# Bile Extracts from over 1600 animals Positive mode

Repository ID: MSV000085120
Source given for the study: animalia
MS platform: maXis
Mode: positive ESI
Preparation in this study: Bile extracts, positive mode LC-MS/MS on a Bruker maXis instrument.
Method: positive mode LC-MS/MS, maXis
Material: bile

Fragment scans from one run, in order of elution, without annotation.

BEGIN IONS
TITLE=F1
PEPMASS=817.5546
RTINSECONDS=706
146.9854 209
184.0752 999
621.4815 203
633.4776 99
645.4803 117
647.5019 86
745.4846 161
746.4842 82
757.4810 97
769.4799 160
771.4927 152
804.5550 381
805.5582 190
817.5627 90
END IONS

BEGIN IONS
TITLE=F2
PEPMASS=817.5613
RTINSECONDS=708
146.9812 233
184.0750 999
621.4880 97
633.4825 86
645.4854 102
647.4832 79
745.4759 183
757.4778 115
769.4844 89
771.4780 93
804.5515 353
805.5343 129
806.5590 86
817.5515 84
END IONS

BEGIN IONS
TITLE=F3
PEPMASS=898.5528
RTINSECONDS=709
146.9829 886
645.4846 885
646.4845 428
647.4954 894
648.4968 394
769.4793 679
770.4703 344
771.4919 558
772.4927 310
828.5460 952
829.5529 587
830.5679 999
831.5706 341
832.5681 171
END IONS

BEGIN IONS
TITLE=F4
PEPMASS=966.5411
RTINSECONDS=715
146.9799 545
645.4912 510
646.4892 234
647.5032 444
769.4559 312
770.4789 177
771.4517 271
771.4928 320
772.5027 187
828.5460 787
829.5572 419
830.5650 999
831.5145 185
831.5620 363
END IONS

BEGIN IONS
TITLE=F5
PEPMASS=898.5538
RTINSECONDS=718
146.9838 776
645.4849 710
646.4858 317
647.4985 816
648.5065 357
769.4808 600
770.4861 255
771.5005 634
772.4951 216
828.5513 930
829.5070 205
829.5591 439
830.5657 999
831.5767 514
END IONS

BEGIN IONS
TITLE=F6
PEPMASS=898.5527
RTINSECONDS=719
146.9818 932
645.4800 589
646.4880 299
647.4962 653
648.5025 270
769.4802 387
770.4760 166
771.4912 708
772.4869 194
828.5476 593
829.5541 407
830.5670 999
831.4935 151
831.5692 381
END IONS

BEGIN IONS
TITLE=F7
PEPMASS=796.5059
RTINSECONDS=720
125.0025 43
146.9830 435
184.0728 999
185.0765 91
523.4663 73
545.4450 56
611.4910 55
621.4890 50
669.4367 91
670.4449 48
728.5120 152
729.5144 74
735.5233 43
794.5696 57
END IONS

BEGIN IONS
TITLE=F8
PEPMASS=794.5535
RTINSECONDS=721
146.9818 302
184.0728 999
185.0747 84
669.4282 94
695.4547 74
728.5146 361
729.5201 207
735.4846 90
735.5157 93
745.4713 75
754.5354 92
782.5728 107
792.5385 113
794.5634 179
END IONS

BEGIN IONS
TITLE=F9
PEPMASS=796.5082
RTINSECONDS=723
146.9815 377
184.0743 999
185.0773 79
523.4714 45
545.4469 56
546.4535 35
621.4684 41
622.4708 33
669.4453 62
670.4521 34
728.5139 207
729.5192 70
735.5191 65
794.5854 46
END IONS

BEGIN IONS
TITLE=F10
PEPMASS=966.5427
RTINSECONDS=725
146.9832 561
645.4952 401
646.5015 193
647.4983 631
648.4873 192
769.4796 495
771.4561 295
771.5023 295
772.5052 255
828.5460 466
829.5255 215
829.5553 310
830.5662 999
831.5734 493
END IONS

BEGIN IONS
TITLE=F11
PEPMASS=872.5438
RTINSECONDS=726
146.9834 491
599.5153 110
600.5080 71
619.4651 90
621.4865 661
622.4900 240
745.4778 675
746.4877 243
802.5444 88
803.5411 75
804.5528 999
805.5582 439
806.5606 125
811.5268 77
END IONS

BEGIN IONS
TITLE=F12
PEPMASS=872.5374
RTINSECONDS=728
146.9836 685
164.9970 108
599.5067 204
621.4870 747
622.4861 440
687.5330 177
743.4641 103
745.4762 524
746.4724 303
747.4726 100
804.5521 999
805.5457 604
806.5455 156
811.5234 156
END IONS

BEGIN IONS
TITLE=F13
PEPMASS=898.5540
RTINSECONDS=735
146.9828 486
645.4848 301
646.4858 152
647.4984 579
648.5015 275
769.4761 259
770.4827 140
771.4923 527
772.4968 246
828.5490 400
829.5551 223
830.5650 999
831.5679 471
832.5719 133
END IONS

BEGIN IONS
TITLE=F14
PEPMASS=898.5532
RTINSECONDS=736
146.9832 542
645.4833 326
646.4865 180
647.4994 600
648.5038 258
769.4762 280
770.4804 173
771.4915 579
772.4946 272
828.5496 365
829.5541 211
830.5650 999
831.5688 511
832.5722 147
END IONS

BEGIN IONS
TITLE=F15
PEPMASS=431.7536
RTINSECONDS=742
125.0036 292
163.0164 686
174.9920 136
176.9889 127
181.0273 276
184.0754 999
185.0115 134
189.0033 199
191.0044 136
347.1921 127
383.1682 253
384.1815 183
385.1792 388
419.2533 412
END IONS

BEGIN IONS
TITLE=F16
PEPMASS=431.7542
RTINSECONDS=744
125.0029 391
163.0170 835
167.0029 111
174.9945 234
181.0261 262
184.0753 999
189.0085 231
191.0017 156
347.1822 189
383.1652 403
384.1729 183
385.1826 477
386.1878 162
419.2521 324
END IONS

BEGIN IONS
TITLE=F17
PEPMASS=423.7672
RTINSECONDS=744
125.0003 99
163.0180 188
181.0275 56
184.0738 118
313.2075 48
331.2127 143
367.1948 443
368.1997 130
369.2090 999
370.2136 224
371.2134 50
385.2095 59
387.2255 118
419.2566 149
END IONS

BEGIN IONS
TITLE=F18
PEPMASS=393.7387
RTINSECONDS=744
125.0032 213
163.0191 540
181.0319 184
184.0763 263
189.0039 227
303.1837 513
307.1314 324
309.1459 188
325.1475 285
326.1466 161
327.1596 999
331.2203 293
337.1859 222
355.1882 308
END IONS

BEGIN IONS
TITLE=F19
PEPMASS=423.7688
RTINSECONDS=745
125.0007 130
163.0159 185
181.0245 83
184.0727 74
313.2039 63
331.2126 102
343.1959 91
367.1923 488
368.1983 101
369.2085 999
370.2172 268
385.2002 41
387.2203 139
419.2592 110
END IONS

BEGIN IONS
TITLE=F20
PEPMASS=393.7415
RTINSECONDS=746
125.0048 180
163.0147 198
181.0281 148
184.0743 250
256.0054 138
303.1838 360
307.1322 186
309.1439 131
313.2014 102
325.1438 125
327.1617 999
331.2155 244
337.1755 141
355.1942 214
END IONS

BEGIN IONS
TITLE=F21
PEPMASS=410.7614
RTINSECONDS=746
125.0024 65
163.0172 162
184.0723 162
331.1996 76
339.2247 51
341.1790 128
343.1942 999
344.1983 299
345.1982 55
347.1922 50
355.1935 53
361.2026 400
362.2097 97
384.2238 80
END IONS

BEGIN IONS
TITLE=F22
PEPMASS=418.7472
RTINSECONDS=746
125.0013 227
148.9898 129
163.0170 576
181.0261 163
184.0758 319
227.0538 86
307.0994 97
339.2144 114
355.1374 90
357.1529 206
357.2292 89
359.1604 999
360.1687 200
367.1980 109
END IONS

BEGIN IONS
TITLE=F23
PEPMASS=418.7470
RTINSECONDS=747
125.0017 125
163.0166 526
178.9760 106
181.0260 141
184.0733 498
196.9936 94
213.0307 88
339.2242 121
347.1918 98
357.1486 282
357.2295 95
359.1642 999
360.1631 168
367.1944 87
END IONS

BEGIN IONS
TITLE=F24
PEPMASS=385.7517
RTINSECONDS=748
125.0027 159
163.0189 223
181.0241 140
184.0753 110
303.1840 224
311.1885 999
312.1747 163
313.2090 107
329.1467 94
329.1954 506
330.2081 151
331.2155 453
339.2237 417
357.2289 313
END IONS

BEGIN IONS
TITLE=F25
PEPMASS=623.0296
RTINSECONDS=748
289.9442 128
331.9523 124
351.9598 77
393.9688 245
413.9798 152
415.9741 190
455.9852 151
475.9893 356
477.9884 357
478.9876 77
540.0066 999
541.0080 105
558.0169 345
623.0353 997
END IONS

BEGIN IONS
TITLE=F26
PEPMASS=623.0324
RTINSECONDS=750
269.9400 69
331.9514 134
351.9580 99
393.9709 267
413.9759 173
415.9784 163
455.9868 253
475.9956 196
477.9269 70
477.9900 366
540.0056 990
541.0084 149
558.0197 309
623.0336 999
END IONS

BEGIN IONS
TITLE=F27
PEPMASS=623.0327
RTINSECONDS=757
289.9454 110
331.9540 140
351.9579 101
393.9667 234
413.9778 153
415.9673 138
455.9896 195
457.9833 81
475.9899 253
477.9893 456
540.0062 992
541.0043 154
558.0201 376
623.0300 999
END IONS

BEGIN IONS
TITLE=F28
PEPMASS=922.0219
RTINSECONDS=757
104.1100 48
146.9844 52
301.1371 132
475.8275 56
549.4817 55
622.0314 89
626.5052 48
694.6133 65
801.2477 49
922.0265 999
END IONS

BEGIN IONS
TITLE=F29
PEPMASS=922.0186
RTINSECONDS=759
104.1183 76
251.1244 69
301.1143 61
301.1441 89
337.2644 52
448.8970 55
496.6657 59
599.5046 52
622.0285 53
626.5208 54
721.6499 53
728.3232 55
922.0087 999
END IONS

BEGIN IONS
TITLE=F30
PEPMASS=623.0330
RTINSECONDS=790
289.9439 87
331.9540 145
351.9581 74
393.9702 278
413.9760 162
415.9712 130
455.9885 228
457.9836 76
475.9942 220
477.9876 430
540.0062 999
541.0074 132
558.0182 343
623.0331 903
END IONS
